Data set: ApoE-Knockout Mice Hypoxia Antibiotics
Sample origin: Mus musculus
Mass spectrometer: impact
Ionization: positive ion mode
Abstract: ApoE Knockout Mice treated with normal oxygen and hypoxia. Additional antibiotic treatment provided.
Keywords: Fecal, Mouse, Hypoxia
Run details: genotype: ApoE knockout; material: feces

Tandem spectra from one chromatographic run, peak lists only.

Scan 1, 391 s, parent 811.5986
Mz: [184.0731, 146.9814, 755.4946, 185.0753, 631.5074, 808.5765, 811.6013, 751.5185, 605.5462, 164.9909, 124.9992, 628.5359]
I: [100, 15, 11, 9, 8, 7, 7, 5, 5, 5, 4, 4]

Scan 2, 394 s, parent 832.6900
Mz: [184.0732, 652.6108, 185.0751, 282.2787, 830.5686, 650.6403, 300.2870, 649.5155, 771.4952, 670.6371, 292.2955, 653.5549, 634.6171, 646.4769]
I: [100, 24, 22, 18, 17, 16, 16, 14, 12, 10, 10, 10, 9, 9]

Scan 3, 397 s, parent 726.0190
Mz: [146.9808, 184.0728, 669.4468, 523.4733, 545.4537, 546.4609, 670.4457, 89.0599, 239.2405, 186.0771, 447.2981, 389.2524, 233.1750, 164.9946]
I: [100, 75, 38, 33, 27, 16, 12, 10, 10, 9, 9, 8, 8, 7]

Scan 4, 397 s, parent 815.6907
Mz: [184.0723, 146.9815, 755.4981, 756.4976, 631.5025, 264.2695, 632.5135, 185.0745, 636.6321]
I: [100, 22, 16, 13, 13, 10, 8, 5, 4]

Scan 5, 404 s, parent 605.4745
Mz: [605.4756, 307.2232, 321.2364, 236.2352, 307.1760, 602.3871, 176.0313, 177.1136, 95.0839, 150.1085, 227.2001, 322.2415, 264.2651, 135.1196]
I: [100, 33, 11, 8, 7, 6, 6, 6, 5, 5, 5, 5, 5, 4]

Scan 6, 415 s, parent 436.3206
Mz: [364.2265, 380.2583, 365.2289, 336.1965, 381.2598, 436.3162, 217.1454, 308.1651, 337.1973, 188.1096, 202.1176, 351.2134, 189.1117, 366.2314]
I: [100, 63, 30, 28, 20, 19, 11, 11, 11, 8, 8, 8, 6, 6]

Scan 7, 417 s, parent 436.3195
Mz: [364.2267, 336.1952, 380.2563, 365.2266, 436.3215, 324.1972, 381.2593, 188.1091, 217.1460, 202.1233, 286.2173, 216.1096, 192.0688, 189.1076]
I: [100, 95, 71, 38, 34, 28, 26, 17, 17, 17, 15, 14, 13, 13]

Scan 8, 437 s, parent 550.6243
Mz: [550.6270, 269.3039, 258.1871, 268.3023, 173.1029, 299.3625, 447.2935, 210.1472, 229.1493, 101.0727, 264.2675, 268.2539, 183.1755, 322.2199]
I: [100, 15, 14, 12, 10, 10, 10, 9, 9, 8, 8, 8, 8, 8]

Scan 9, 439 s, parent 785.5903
Mz: [184.0733, 185.0745, 146.9818]
I: [100, 15, 11]

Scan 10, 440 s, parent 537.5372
Mz: [282.2791, 281.2970, 283.2847, 299.3056, 300.3034, 254.2525, 310.3044, 252.2797, 169.9422, 182.1661, 377.1798, 167.0497, 249.0147, 133.0927]
I: [100, 33, 21, 20, 10, 6, 6, 5, 5, 4, 4, 4, 4, 4]

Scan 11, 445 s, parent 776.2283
Mz: [355.0679, 299.0589, 359.0262, 373.0799, 223.0629, 356.0705, 371.0988, 341.0144, 597.4842, 360.0279, 285.0103, 266.9997, 303.0168, 429.0880]
I: [100, 82, 74, 47, 44, 36, 35, 35, 34, 33, 29, 23, 22, 22]

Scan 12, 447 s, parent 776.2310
Mz: [355.0689, 299.0622, 223.0629, 359.0266, 721.4783, 356.0676, 371.0996, 146.9819, 597.4859, 357.0682, 373.0773, 285.0071, 429.0861, 167.0513]
I: [100, 82, 46, 41, 37, 34, 34, 32, 30, 29, 26, 25, 22, 21]

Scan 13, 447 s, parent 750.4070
Mz: [709.3784, 184.0734, 710.3829, 146.9813, 711.3815, 712.3815, 185.0758, 391.0298, 571.4667, 186.0768, 695.4606, 117.0908, 441.2200, 711.2958]
I: [100, 90, 64, 44, 42, 17, 15, 12, 12, 11, 11, 11, 11, 9]

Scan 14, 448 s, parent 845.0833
Mz: [845.0839, 389.2472, 175.1335, 505.3337, 563.3747, 679.4623, 622.4182, 737.5023, 233.1709, 738.5068, 146.9825, 187.1013, 117.0902, 620.3843]
I: [100, 29, 27, 26, 25, 22, 21, 21, 19, 19, 18, 17, 16, 16]

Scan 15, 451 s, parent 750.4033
Mz: [709.3812, 711.3796, 184.0737, 710.3812, 712.3839, 549.4911, 146.9793, 571.4694, 695.4556, 709.2841, 95.0858, 643.6523, 748.5731, 106.0617]
I: [100, 55, 47, 45, 25, 24, 18, 15, 13, 11, 9, 9, 9, 9]

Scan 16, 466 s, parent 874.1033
Mz: [874.0933, 563.3741, 175.1408, 621.4268, 737.4986, 619.4174, 796.5525, 83.0895, 292.2160, 233.1744, 677.4664, 739.5209, 157.1259, 389.2544]
I: [100, 41, 29, 22, 21, 20, 19, 19, 19, 18, 18, 18, 16, 16]

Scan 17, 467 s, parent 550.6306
Mz: [550.6251, 268.3055, 89.0580, 149.0418, 240.2725, 375.3293, 492.5333, 266.2889, 226.2466, 284.2897, 282.2993, 502.5227, 264.2695, 281.2965]
I: [100, 17, 9, 9, 9, 9, 9, 8, 8, 8, 8, 8, 7, 7]

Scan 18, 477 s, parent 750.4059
Mz: [709.3816, 710.3830, 711.3814, 712.3830, 184.0726]
I: [100, 54, 48, 16, 7]

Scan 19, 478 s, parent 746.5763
Mz: [709.3821, 184.0739, 710.3860, 678.6052, 693.3492, 185.0726, 679.6035]
I: [100, 56, 20, 5, 5, 5, 4]

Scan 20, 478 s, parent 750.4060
Mz: [709.3799, 711.3813, 710.3829, 712.3832, 184.0723, 713.3874, 711.2877, 693.3482, 146.9805]
I: [100, 64, 54, 24, 8, 6, 5, 5, 4]

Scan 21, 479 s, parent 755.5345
Mz: [184.0730, 711.3802, 146.9809, 712.3837, 571.4680, 695.4608, 713.3876]
I: [100, 19, 12, 11, 7, 5, 4]
